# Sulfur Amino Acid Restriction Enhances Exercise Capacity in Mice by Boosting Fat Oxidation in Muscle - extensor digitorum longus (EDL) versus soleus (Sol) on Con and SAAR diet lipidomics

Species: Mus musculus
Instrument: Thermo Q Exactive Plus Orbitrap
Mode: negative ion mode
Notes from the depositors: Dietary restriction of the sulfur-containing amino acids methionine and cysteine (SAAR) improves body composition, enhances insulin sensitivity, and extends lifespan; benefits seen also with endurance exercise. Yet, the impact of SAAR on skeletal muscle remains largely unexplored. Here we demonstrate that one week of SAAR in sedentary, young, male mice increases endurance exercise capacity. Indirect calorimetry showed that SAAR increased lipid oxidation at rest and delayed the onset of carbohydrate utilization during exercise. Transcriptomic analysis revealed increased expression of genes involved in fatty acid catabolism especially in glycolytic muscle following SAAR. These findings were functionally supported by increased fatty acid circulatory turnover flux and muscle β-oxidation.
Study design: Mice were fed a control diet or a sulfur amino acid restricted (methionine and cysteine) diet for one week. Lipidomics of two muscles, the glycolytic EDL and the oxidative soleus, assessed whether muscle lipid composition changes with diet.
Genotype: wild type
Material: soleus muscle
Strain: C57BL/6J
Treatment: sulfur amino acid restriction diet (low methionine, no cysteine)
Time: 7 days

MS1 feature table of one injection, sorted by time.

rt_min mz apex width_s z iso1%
8.70 671.417 4.4e5 11 1 48
8.70 734.413 2.2e5 8 1 49
8.70 717.422 1.8e5 8 - -
8.70 506.289 1.7e5 7 - -
8.70 473.341 1.6e5 11 - -
8.70 520.305 1.5e5 13 - -
8.72 497.385 1.0e6 14 1 35
8.72 223.170 8.3e5 10 1 16
8.72 538.352 6.2e5 10 1 39
8.72 540.368 4.9e5 10 - -
8.72 960.546 3.9e5 43 1 55
8.72 932.477 1.9e5 29 1 51
8.72 255.116 1.6e5 7 - -
8.72 648.389 1.6e5 13 - -
8.72 358.239 1.5e5 8 - -
8.72 708.446 1.5e5 13 - -
8.72 295.189 1.5e5 13 - -
8.75 365.233 9.1e5 8 1 25
8.75 568.362 9.0e5 11 1 37
8.75 355.228 5.8e5 11 1 25
8.75 585.218 3.4e5 10 1 41
8.75 934.492 2.4e5 32 1 54
8.75 297.404 2.2e5 32 - -
8.75 537.416 1.6e5 85 - -
8.77 380.223 7.1e5 10 1 34
8.77 530.370 2.1e5 18 - -
8.77 982.478 2.0e5 28 - -
8.77 678.400 1.9e5 18 - -
8.77 415.224 1.7e5 13 - -
8.77 639.464 1.7e5 7 - -
8.77 653.458 1.6e5 10 1 49
8.79 467.374 1.3e6 17 1 33
8.79 247.170 5.9e5 13 1 17
8.79 369.197 4.9e5 13 1 18
8.79 301.217 3.9e5 11 - -
8.79 426.359 3.8e5 10 - -
8.79 236.106 3.5e5 17 - -
8.79 231.176 3.1e5 11 - -
8.79 200.174 3.1e5 10 - -
8.79 401.231 2.7e5 11 - -
8.79 442.390 2.3e5 10 - -
8.79 568.384 2.2e5 11 - -
8.79 301.181 2.1e5 13 - -
8.79 916.482 2.0e5 35 - -
8.79 275.165 2.0e5 10 - -
8.79 219.139 1.5e5 8 - -
8.82 427.307 4.2e5 11 1 29
8.82 351.216 3.8e5 8 - -
8.82 724.405 3.4e5 11 1 38
8.82 281.174 2.9e5 10 - -
8.82 413.210 2.7e5 8 - -
8.82 235.134 2.2e5 21 - -
8.82 225.223 2.0e5 10 - -
8.82 858.478 1.6e5 70 - -
8.82 459.238 1.4e5 8 - -
8.84 237.186 9.5e5 10 1 17
8.84 423.348 5.7e5 20 1 31
8.84 355.286 5.6e5 21 - -
8.84 950.489 4.7e5 29 1 54
8.84 567.428 3.3e5 34 1 34
8.84 803.460 3.0e5 13 1 72
8.84 944.551 2.0e5 66 - -
8.84 606.378 1.5e5 21 - -
8.84 369.338 1.5e5 17 - -
8.86 386.092 1.1e6 11 1 20
8.86 439.380 1.0e6 11 1 29
8.86 919.502 2.2e5 52 1 65
8.86 730.430 1.9e5 13 - -
8.86 654.363 1.6e5 10 - -
8.89 722.426 2.7e5 13 1 51
8.89 551.432 1.9e5 95 - -
8.89 291.161 1.9e5 17 - -
8.89 502.375 1.4e5 10 - -
8.91 540.243 9.6e5 10 1 35
8.91 567.262 4.4e5 10 1 39
8.91 349.242 3.7e5 13 1 20
8.91 435.312 2.6e5 24 - -
8.91 902.503 2.5e5 70 - -
8.91 900.488 2.4e5 42 - -
8.91 371.223 2.0e5 11 - -
8.91 738.421 1.8e5 13 - -
8.93 918.498 3.9e5 42 - -
8.93 388.156 3.4e5 11 1 28
8.93 762.457 2.2e5 13 1 44
8.96 355.205 5.5e5 10 1 25
8.98 512.396 7.8e5 10 1 34
8.98 327.291 3.9e5 29 1 22
8.98 622.374 3.0e5 11 1 39
8.98 754.454 2.1e5 10 - -
8.98 287.202 1.4e5 41 - -
9.00 289.218 5.5e5 10 1 23
9.00 435.348 1.6e5 57 - -
9.00 777.444 1.6e5 11 - -
9.03 671.417 6.2e5 11 1 44
9.03 313.181 4.8e5 11 - -
9.03 721.373 4.1e5 10 1 45
9.03 485.312 2.5e5 17 - -
9.03 343.286 1.8e5 20 - -
9.03 707.395 1.7e5 10 - -
9.03 734.418 1.6e5 14 - -
9.05 347.154 6.2e5 20 1 21
9.05 397.333 4.3e5 21 1 29
9.05 295.171 4.0e5 11 1 21
9.05 748.392 3.3e5 11 1 51
9.05 620.358 2.1e5 14 1 51
9.05 353.232 1.6e5 7 - -
9.07 666.400 7.8e5 13 1 33
9.07 449.328 6.6e5 13 1 29
9.07 255.822 4.8e5 41 - -
9.07 219.846 2.6e5 42 - -
9.07 698.426 2.4e5 11 1 41
9.07 636.352 1.9e5 22 - -
9.10 351.291 1.0e6 11 1 23
9.10 462.299 9.5e5 10 1 29
9.10 321.207 6.3e5 11 1 20
9.10 580.327 3.0e5 10 1 37
9.10 866.452 2.3e5 11 1 56
9.10 684.410 2.0e5 13 - -
9.12 652.384 1.0e6 10 1 35
9.12 327.254 8.9e5 24 1 21
9.12 449.364 4.1e5 20 1 35
9.14 355.228 2.7e5 8 - -
9.14 481.390 2.6e5 64 - -
9.14 228.205 2.6e5 29 - -
9.14 335.223 2.5e5 17 - -
9.14 839.436 2.0e5 14 1 46
9.14 583.458 1.9e5 34 1 43
9.14 595.458 1.6e5 56 - -
9.14 420.279 1.4e5 8 - -
9.17 489.299 6.4e5 11 1 36
9.17 465.395 3.9e5 13 1 28
9.17 585.352 3.1e5 11 1 30
9.17 726.457 1.5e5 24 - -
9.17 327.181 1.4e5 17 - -
9.19 558.334 8.4e5 11 1 27
9.19 692.415 8.2e5 13 1 39
9.19 437.364 7.1e5 27 1 30
9.19 469.390 5.5e5 15 1 34
9.19 596.357 5.3e5 14 1 34
9.19 568.363 4.5e5 10 1 45
9.19 455.375 4.5e5 15 1 27
9.19 425.218 3.8e5 11 - -
9.19 848.445 3.5e5 10 1 41
9.19 785.448 3.3e5 10 1 45
9.19 845.469 2.7e5 10 1 61
9.19 820.607 2.3e5 7 1 58
9.19 821.425 2.2e5 8 - -
9.19 496.409 2.2e5 17 - -
9.21 564.331 1.4e6 14 1 28
9.21 383.353 9.8e5 10 1 26
9.21 341.270 6.8e5 20 1 25
9.21 453.395 5.3e5 10 1 36
9.21 326.270 3.5e5 10 - -
9.21 581.931 3.2e5 10 1 31
9.21 746.384 2.7e5 11 1 37
9.21 291.160 2.5e5 10 - -
9.21 249.186 2.5e5 24 - -
9.21 289.145 2.1e5 13 - -
9.21 808.550 1.7e5 10 1 52
9.21 455.411 1.6e5 13 - -
9.21 568.327 1.5e5 7 - -
9.24 525.416 3.0e5 88 1 40
9.24 582.837 2.0e5 8 - -
9.24 347.259 1.9e5 71 - -
9.24 344.260 1.6e5 8 - -
9.24 648.389 1.5e5 17 - -
9.26 283.228 1.1e6 10 1 20
9.26 495.406 5.3e5 18 - -
9.26 483.406 3.9e5 20 1 33
9.26 479.411 3.2e5 21 1 37
9.26 565.448 1.8e5 49 - -
9.26 295.189 1.4e5 7 - -
9.28 325.275 1.4e6 38 1 23
9.28 379.322 1.4e6 15 1 24
9.28 413.210 1.1e6 10 1 23
9.28 461.291 6.9e5 10 - -
9.28 413.291 6.7e5 10 1 22
9.28 624.389 4.1e5 17 - -
9.28 820.550 4.1e5 7 1 55
9.28 731.608 3.8e5 10 1 42
9.28 758.628 3.2e5 10 - -
9.28 247.170 2.6e5 11 - -
9.28 463.380 2.3e5 13 - -
9.28 484.305 2.2e5 10 - -
9.28 718.430 2.2e5 13 1 54
9.28 708.410 2.1e5 11 - -
9.28 755.652 1.9e5 8 - -
9.28 449.187 1.6e5 10 - -
9.31 309.186 1.0e6 10 1 25
9.31 379.189 8.4e5 10 1 20
9.31 437.291 5.5e5 10 1 31
9.31 358.296 2.7e5 8 - -
9.31 910.546 1.7e5 17 - -
9.31 578.347 1.6e5 14 - -
9.31 694.431 1.5e5 20 - -
9.33 437.269 3.0e5 11 1 26
9.33 335.259 2.3e5 32 - -
9.33 710.424 1.8e5 8 - -
9.35 778.596 1.4e6 17 1 49
9.35 751.577 1.4e6 15 1 50
